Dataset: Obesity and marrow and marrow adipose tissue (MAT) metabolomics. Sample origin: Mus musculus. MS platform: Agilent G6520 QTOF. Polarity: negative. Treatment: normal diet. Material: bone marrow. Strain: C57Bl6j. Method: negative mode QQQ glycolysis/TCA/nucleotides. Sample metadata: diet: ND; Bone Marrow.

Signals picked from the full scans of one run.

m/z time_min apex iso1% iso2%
290.929 10.35 1.1e3 - -
143.002 10.36 3.6e3 - -
230.972 10.36 1.9e3 - -
416.896 10.36 1.4e3 - -
492.822 10.36 1.2e3 - -
550.783 10.36 1.0e3 - -
516.790 10.38 3.5e3 - -
310.935 10.38 3.4e3 - -
632.713 10.38 1.6e3 - -
412.820 10.40 2.9e3 - -
255.012 10.40 1.9e3 - -
634.710 10.40 1.8e3 - -
410.902 10.40 1.7e3 - -
632.721 10.40 1.5e3 - -
520.734 10.41 1.7e3 - -
434.948 10.41 1.2e3 - -
131.083 10.41 1.1e3 - -
458.909 10.41 1.1e3 - -
334.899 10.43 3.5e3 - -
526.744 10.43 2.1e3 - -
156.963 10.43 1.3e3 - -
516.859 10.43 1.3e3 - -
176.985 10.45 3.2e3 - -
334.226 10.46 2.1e3 - -
440.864 10.46 1.7e3 - -
344.929 10.46 1.4e3 - -
492.826 10.46 1.3e3 - -
540.837 10.46 1.1e3 - -
894.638 10.46 1.0e3 - -
182.925 10.48 2.0e3 - -
566.759 10.48 1.5e3 - -
816.714 10.48 1.4e3 - -
474.859 10.48 1.3e3 - -
540.829 10.48 1.3e3 - -
304.037 10.50 4.1e3 - -
664.752 10.50 1.6e3 - -
578.736 10.50 1.3e3 - -
232.095 10.50 1.2e3 - -
232.928 10.50 1.2e3 - -
370.893 10.50 1.1e3 - -
